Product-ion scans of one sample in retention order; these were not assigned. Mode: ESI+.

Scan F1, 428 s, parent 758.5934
115.112 19
173.152 18
175.116 12
184.073 10
191.159 12
231.187 8
249.054 10
291.197 12
307.243 9
381.214 9
385.232 23
385.732 24
386.239 15
577.504 11
610.589 12
713.548 17
736.271 9
743.481 12
754.561 9
755.490 10
755.523 17
758.598 100

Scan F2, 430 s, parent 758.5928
99.083 15
117.093 30
127.145 17
173.158 36
175.099 13
177.113 14
217.168 16
237.059 14
307.104 15
347.276 13
354.216 15
365.295 17
369.153 13
385.238 13
385.739 16
405.792 18
453.343 16
492.578 14
539.294 13
715.561 25
757.011 15
758.594 100

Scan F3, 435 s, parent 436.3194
97.065 6
99.081 34
100.086 5
101.097 7
115.076 19
117.091 100
118.095 5
135.102 4
157.122 35
158.124 3
159.140 4
173.118 4
175.132 50
176.133 11
215.166 5
233.174 29
234.179 5
239.146 5
291.214 11
292.218 4
309.225 3
349.255 6

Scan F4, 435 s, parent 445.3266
81.031 6
81.070 4
99.081 49
101.097 8
115.075 24
117.091 100
118.094 8
135.101 4
157.122 74
158.126 7
175.133 67
176.137 11
215.163 8
233.174 36
234.177 7
273.202 5
291.216 15
292.221 4
331.242 4
349.257 8
407.303 5
429.278 4

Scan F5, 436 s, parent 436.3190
81.069 5
99.081 42
101.098 10
115.074 24
117.091 100
118.094 4
133.086 8
135.101 6
157.122 48
158.123 4
159.138 6
175.132 65
176.138 7
215.165 6
233.174 29
234.177 4
239.150 8
291.217 7
292.215 5
349.257 6
367.265 4
407.310 6

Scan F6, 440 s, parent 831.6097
115.078 7
115.111 56
117.091 24
173.152 100
174.154 13
175.132 8
191.161 16
231.195 63
249.203 23
289.234 11
291.212 8
307.247 19
349.261 11
367.271 10
423.331 11
463.363 7
523.388 9
771.498 9
771.584 81
772.578 26
773.592 9
821.528 9

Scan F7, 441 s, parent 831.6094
101.095 9
115.112 56
117.091 13
173.153 100
174.155 15
175.137 12
191.162 14
231.194 45
233.171 19
249.207 13
289.233 10
291.215 12
308.247 9
309.220 11
405.321 12
407.304 10
423.334 9
481.371 9
771.583 59
772.585 30
773.579 21
774.588 9

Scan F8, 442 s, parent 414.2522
113.066 26
115.112 56
173.157 35
189.006 32
193.020 27
209.014 27
213.143 29
225.024 26
234.073 31
245.029 37
247.051 82
247.987 26
251.036 32
260.083 27
260.128 26
286.093 35
308.109 32
347.135 41
362.143 36
363.142 41
412.749 36
414.258 100

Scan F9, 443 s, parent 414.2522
101.091 35
155.055 36
188.998 35
191.020 57
207.014 56
211.029 32
231.058 38
247.047 51
249.058 100
255.049 42
268.053 38
304.110 41
305.092 72
307.108 51
308.105 32
344.137 40
347.136 33
365.146 52
367.132 56
367.158 38
368.098 41
403.184 37

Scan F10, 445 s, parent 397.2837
81.031 12
115.078 15
115.112 28
115.133 12
116.113 12
117.092 92
117.129 13
118.097 13
133.085 13
173.115 12
173.152 100
175.134 70
175.164 15
189.146 12
191.157 15
193.136 15
231.199 16
233.174 23
249.201 13
291.219 17
293.228 13
381.325 14

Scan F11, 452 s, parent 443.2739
115.113 21
118.094 23
175.133 20
195.014 20
224.015 20
232.059 23
233.107 30
247.037 20
247.058 19
249.058 34
250.036 21
261.130 18
262.064 18
265.055 26
288.050 20
289.088 19
291.085 28
306.089 23
308.078 25
365.144 26
441.772 34
443.279 100

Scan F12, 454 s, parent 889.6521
115.110 67
117.088 11
173.116 9
173.152 100
174.155 13
191.160 15
231.194 62
233.174 8
247.196 9
249.204 18
289.237 12
290.244 8
291.212 10
307.246 14
347.274 14
405.320 8
407.303 9
423.333 18
599.441 7
829.620 57
830.622 43
831.626 14

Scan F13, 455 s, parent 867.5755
109.105 3
115.106 4
191.030 3
231.050 5
232.101 4
241.119 3
265.054 3
289.092 4
383.363 3
443.272 13
443.778 5
444.274 10
444.769 3
445.766 3
446.271 3
446.751 4
481.217 3
599.310 4
617.659 3
655.356 3
713.396 6
867.577 100

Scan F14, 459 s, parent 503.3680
81.032 8
81.070 4
99.081 55
101.097 10
115.075 24
117.091 87
118.095 6
157.122 100
158.126 9
159.135 5
175.132 60
176.135 5
177.117 6
206.137 5
215.163 19
233.174 34
234.177 5
291.215 13
309.225 4
331.246 5
349.256 8
371.237 4

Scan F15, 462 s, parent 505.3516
81.031 12
97.065 7
99.080 60
100.085 13
101.094 9
115.075 31
116.077 5
117.090 97
118.094 8
135.102 13
157.122 100
158.124 14
173.116 11
175.131 68
176.137 11
177.148 6
215.162 9
231.157 6
233.175 59
291.215 33
367.274 11
407.295 11

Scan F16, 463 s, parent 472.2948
115.112 100
117.090 50
173.152 47
189.006 26
190.997 25
191.028 26
204.097 32
207.014 32
208.028 26
209.037 25
213.033 34
231.044 23
233.062 25
246.053 24
247.045 34
249.056 36
319.177 26
357.744 34
363.130 36
365.140 37
436.187 24
472.293 45

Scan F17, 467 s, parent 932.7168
101.098 14
115.114 18
116.114 6
117.090 5
118.080 6
157.126 4
173.153 31
175.129 5
215.164 5
231.196 9
233.174 4
258.057 5
349.228 4
351.263 6
472.358 8
479.252 5
800.286 5
888.685 5
925.824 4
928.627 15
929.637 7
932.729 100

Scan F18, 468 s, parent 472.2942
115.111 92
173.014 57
173.143 51
175.133 48
189.003 51
206.984 43
231.051 43
246.061 52
248.057 52
249.064 64
262.072 41
264.071 43
265.059 46
271.085 51
290.154 100
291.091 44
307.077 48
309.100 72
345.146 43
367.144 43
405.188 51
470.771 57

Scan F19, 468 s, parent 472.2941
115.111 51
123.114 21
173.010 15
173.158 59
174.070 18
175.062 20
175.160 16
191.000 43
207.016 16
209.034 16
231.054 18
246.062 16
247.050 30
249.061 27
249.069 27
290.104 15
302.097 16
307.103 25
367.152 18
407.194 17
423.184 22
472.298 100

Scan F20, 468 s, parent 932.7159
115.112 16
116.118 6
117.091 8
157.123 8
173.039 7
173.153 37
174.155 11
175.132 5
231.193 7
232.212 7
233.175 7
233.197 6
291.217 6
307.252 5
472.299 6
473.294 6
473.805 5
771.392 6
837.578 6
928.628 10
929.628 10
932.727 100

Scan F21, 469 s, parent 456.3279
81.031 11
99.080 6
101.096 11
115.076 11
115.113 61
116.115 14
117.092 100
118.095 10
135.102 8
173.153 57
174.157 11
175.133 64
176.137 18
185.135 6
231.196 9
233.175 40
234.177 10
291.217 11
292.221 4
349.260 5
350.264 5
371.240 5

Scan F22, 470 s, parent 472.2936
115.091 15
115.112 100
116.121 16
117.092 84
173.133 15
173.152 55
175.134 38
205.013 18
209.036 25
211.023 16
233.172 37
240.846 15
247.051 26
249.064 33
264.062 15
287.076 19
293.066 16
307.098 27
365.151 21
424.203 16
425.176 15
472.300 68

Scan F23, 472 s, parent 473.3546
77.061 5
99.080 5
101.096 9
115.077 11
115.112 55
117.092 100
118.094 17
135.103 4
157.123 4
173.117 6
173.154 41
174.159 7
175.133 69
176.137 7
231.179 4
233.176 40
234.177 5
251.188 4
291.220 12
349.263 6
365.167 4
367.266 5

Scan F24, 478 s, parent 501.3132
115.112 58
163.010 24
191.000 18
191.024 34
193.142 19
204.092 17
209.032 24
210.053 23
212.098 20
247.045 17
249.057 34
250.071 26
260.141 18
291.096 17
292.086 22
305.092 33
309.071 18
350.203 27
365.149 17
437.191 23
439.213 17
501.315 100

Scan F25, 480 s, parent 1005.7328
101.095 13
115.113 53
116.118 14
117.091 13
173.153 100
174.157 15
231.196 63
232.196 13
249.207 33
250.215 13
289.237 30
291.213 13
291.236 17
308.254 14
347.275 26
365.287 37
423.329 16
426.329 14
481.371 26
945.718 79
946.713 55
1003.766 18

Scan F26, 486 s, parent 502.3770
99.080 4
101.096 8
115.076 6
115.112 51
116.115 3
117.091 100
118.094 7
135.102 5
173.154 32
174.157 5
175.133 67
176.136 7
231.194 3
233.175 28
234.178 5
291.216 8
349.258 5

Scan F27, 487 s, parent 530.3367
115.074 28
115.113 19
117.069 19
117.089 24
118.095 24
135.103 18
173.153 21
174.144 19
193.026 20
197.027 18
231.012 19
231.050 19
233.044 28
247.047 24
249.030 27
249.057 24
250.087 20
291.215 19
305.087 20
319.181 21
465.238 19
530.336 100

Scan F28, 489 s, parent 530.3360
87.046 28
99.081 26
101.083 25
115.113 74
117.091 45
162.991 36
173.151 87
174.096 39
175.139 47
191.022 26
209.032 25
219.142 27
231.193 28
248.050 29
249.062 50
251.057 25
261.067 29
265.056 25
286.094 30
309.095 29
528.833 46
530.342 100

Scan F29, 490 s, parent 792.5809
75.048 20
101.094 23
115.074 23
115.110 67
116.122 16
117.090 100
173.153 98
174.155 17
175.135 66
189.148 19
215.175 15
231.196 26
233.174 50
251.185 19
291.215 27
349.264 26
350.259 21
407.298 19
408.299 15
465.342 22
483.354 16
581.419 16

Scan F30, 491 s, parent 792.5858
99.080 8
101.097 30
115.076 26
115.112 81
117.091 100
133.082 14
159.138 10
173.125 14
173.154 97
174.157 25
175.132 84
176.137 10
231.194 17
232.197 9
233.175 52
249.211 8
291.218 43
292.223 15
349.260 22
407.296 13
465.340 14
523.386 11

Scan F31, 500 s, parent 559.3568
115.117 29
150.986 22
157.121 24
173.154 87
174.154 24
175.132 100
203.095 28
231.180 24
233.062 26
233.175 63
247.049 39
249.058 36
291.221 23
307.102 30
347.135 24
405.183 24
406.185 24
424.192 28
463.213 24
482.225 23
539.252 27
559.360 63

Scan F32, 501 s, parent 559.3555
101.089 23
115.113 55
117.091 100
118.094 22
157.113 22
159.137 27
161.019 26
163.006 21
174.148 28
175.131 58
204.157 28
207.020 26
231.192 31
233.172 48
234.176 37
281.087 22
306.107 24
307.100 35
349.256 29
407.306 29
422.186 30
483.231 28

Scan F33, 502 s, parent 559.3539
99.080 16
101.093 20
115.075 26
115.112 63
117.091 100
173.154 75
174.075 15
174.159 17
175.132 86
176.144 16
191.159 20
193.018 16
233.174 50
234.180 35
249.066 18
290.222 16
291.217 24
305.087 17
307.114 22
407.303 23
408.319 18
540.298 16

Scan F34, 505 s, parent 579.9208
101.095 14
115.112 100
117.073 14
117.092 28
118.092 15
159.132 16
173.155 92
175.130 16
176.147 14
231.169 17
231.194 35
233.153 15
233.181 15
249.217 15
250.232 14
273.211 18
289.232 17
389.248 26
463.367 18
465.333 16
505.318 17
571.416 21

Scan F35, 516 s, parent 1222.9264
115.114 32
116.116 11
117.085 14
173.152 65
173.172 16
174.151 17
175.130 27
231.200 26
233.172 27
249.193 13
291.217 15
309.241 11
347.272 10
366.297 10
466.364 10
624.477 9
1217.845 15
1218.818 21
1219.496 9
1219.806 9
1219.852 12
1222.930 100

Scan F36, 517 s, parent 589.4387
97.068 3
99.081 6
101.095 6
115.076 10
115.112 76
116.116 5
117.092 100
118.094 13
135.101 3
173.113 3
173.154 66
174.157 9
175.133 64
176.138 7
231.195 6
233.173 31
234.177 5
251.186 6
291.218 8
309.227 3
349.258 9
407.303 5

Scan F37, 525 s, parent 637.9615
97.007 44
97.099 43
115.111 80
117.092 67
139.072 45
145.120 49
173.153 100
174.178 40
176.154 51
193.150 37
231.195 81
232.199 47
281.201 36
349.212 37
349.294 40
360.239 35
371.238 37
474.853 51
475.339 51
563.412 36
602.630 41
619.441 40

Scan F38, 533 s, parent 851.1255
87.044 16
99.085 14
115.083 32
115.112 60
116.112 16
117.092 100
118.092 15
173.115 29
173.153 77
175.133 54
176.132 17
189.155 15
191.163 17
193.144 19
231.160 17
231.195 54
231.242 16
233.172 24
234.181 34
261.202 18
349.256 34
715.541 23

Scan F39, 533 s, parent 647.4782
99.083 21
101.096 24
115.072 30
115.113 72
117.091 82
157.122 21
159.137 15
172.793 11
173.118 13
173.153 100
174.161 18
175.132 73
176.136 20
213.105 12
231.194 26
233.173 60
289.259 12
291.214 27
292.222 13
309.229 15
463.217 12
541.392 12

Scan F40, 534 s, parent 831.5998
87.044 16
101.095 19
115.078 19
115.111 80
116.080 20
117.091 100
173.155 60
174.154 16
175.132 45
186.113 22
231.199 47
233.178 47
249.212 19
250.205 24
289.238 16
291.211 37
293.314 19
313.196 17
387.293 19
465.290 17
466.308 16
540.423 19

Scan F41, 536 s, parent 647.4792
101.096 20
115.073 23
115.111 50
116.114 6
117.091 100
157.124 9
173.124 11
173.153 77
174.152 8
175.132 64
176.138 6
231.195 11
233.174 55
234.177 8
289.233 5
291.216 17
292.219 7
309.223 9
347.272 6
349.259 7
407.310 10
465.347 7

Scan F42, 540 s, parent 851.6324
100.091 19
115.111 100
117.090 62
118.090 30
135.098 23
173.152 75
174.154 27
175.131 50
231.177 22
231.196 58
233.172 39
251.190 22
262.197 25
262.704 27
289.198 43
289.224 25
291.216 26
292.223 18
349.269 32
367.267 18
463.341 25
639.465 25

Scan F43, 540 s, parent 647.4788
87.044 5
99.082 12
101.096 10
115.077 17
115.111 85
116.117 10
117.091 100
118.095 10
157.122 6
173.121 9
173.153 81
174.157 8
175.132 78
231.158 6
231.196 20
233.173 54
234.178 11
291.215 25
292.219 8
349.261 13
350.258 7
425.308 8

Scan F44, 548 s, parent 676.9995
101.097 22
115.075 14
115.112 78
116.117 10
117.091 95
118.097 11
135.102 11
173.116 8
173.154 100
174.156 24
175.133 89
191.166 9
231.154 9
231.195 21
233.174 52
234.177 8
291.214 24
292.217 11
349.260 20
350.267 8
367.271 7
465.349 10

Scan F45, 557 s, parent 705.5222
99.080 18
101.095 20
115.073 23
115.111 100
116.079 14
116.116 14
117.092 87
118.095 35
159.135 17
173.152 70
174.155 12
175.133 67
191.129 10
191.170 11
231.192 29
232.196 11
233.172 34
291.220 19
307.258 12
349.260 20
407.301 14
465.336 18

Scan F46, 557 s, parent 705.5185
99.079 15
115.076 17
115.111 76
116.109 16
117.091 83
118.096 13
159.139 15
173.153 100
174.159 23
175.132 87
176.139 16
231.157 18
231.196 34
233.173 62
261.201 12
291.213 32
309.233 11
349.262 25
407.302 14
425.311 12
465.345 15
581.440 12

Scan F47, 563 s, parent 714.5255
99.080 6
101.096 9
115.074 10
115.112 55
116.115 5
117.091 40
135.101 5
159.138 10
173.153 100
174.156 9
175.133 47
231.197 17
232.197 6
233.174 30
249.201 5
272.718 5
273.210 5
289.230 5
291.217 13
349.256 12
407.298 12
602.424 5

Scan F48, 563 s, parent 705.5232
97.105 19
99.067 19
101.081 16
115.075 29
115.111 95
116.075 21
117.090 86
163.097 17
173.153 100
174.151 30
175.133 95
176.132 51
231.179 21
231.199 18
233.175 47
234.002 20
271.195 18
289.234 16
291.217 23
349.262 26
367.269 19
426.321 17

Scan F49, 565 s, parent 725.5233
102.099 30
115.111 31
117.090 36
173.157 24
175.133 36
198.124 37
231.199 48
233.189 29
300.261 25
372.240 27
390.277 33
414.827 35
445.307 24
483.358 28
503.296 40
583.444 25
643.575 30
715.039 25
717.005 35
723.585 31
725.533 100

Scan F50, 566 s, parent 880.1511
97.124 11
99.081 10
101.095 14
115.075 16
115.111 64
117.090 63
117.119 10
159.136 15
173.154 100
174.158 19
175.132 54
231.194 37
233.173 65
234.173 12
289.237 13
291.214 17
292.217 14
349.258 15
465.340 18
541.400 10
581.433 10
697.479 11

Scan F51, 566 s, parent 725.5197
99.010 78
115.110 100
117.091 55
173.154 79
191.162 55
193.141 48
243.172 40
250.174 36
270.868 33
291.216 57
307.258 45
347.283 53
349.268 45
429.281 40
446.315 33
448.311 34
540.431 55
543.338 36
545.573 53
660.460 38
716.003 33
716.563 36

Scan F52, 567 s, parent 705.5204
99.079 26
115.076 42
115.113 100
115.133 14
116.114 13
117.092 71
157.120 12
159.096 12
159.135 13
173.118 12
173.151 58
174.156 45
175.131 76
177.143 12
189.152 11
231.194 31
232.199 16
233.177 41
234.176 18
273.246 14
349.256 19
465.351 20

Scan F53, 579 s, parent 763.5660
115.077 12
115.112 31
117.091 38
135.110 11
159.139 11
173.153 100
175.134 64
176.140 21
191.161 9
204.145 8
231.189 15
232.199 9
233.174 42
291.217 14
307.204 9
349.253 16
367.249 8
407.249 9
407.311 8
448.323 8
465.321 8
582.439 8

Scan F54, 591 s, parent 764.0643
83.088 12
99.083 12
101.096 17
115.073 33
115.111 34
117.091 59
118.096 24
157.121 13
159.136 20
166.127 13
173.154 100
174.155 20
175.132 75
231.192 34
233.175 76
289.240 14
291.217 21
293.233 13
349.254 30
407.300 18
658.488 15
716.514 19

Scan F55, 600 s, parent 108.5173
74.949 57
79.997 82
87.003 64
88.934 55
89.966 57
90.002 100
92.949 48
94.943 34
97.028 91
98.012 89
98.968 36
99.012 61
100.013 95
100.031 89
100.957 52

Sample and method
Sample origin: Homo sapiens
Mass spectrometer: maXis
Method: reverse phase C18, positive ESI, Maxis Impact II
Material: skin swab, armpit
Time: Week 3
Clinical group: healthy
Data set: Lululemon clothes study
Repository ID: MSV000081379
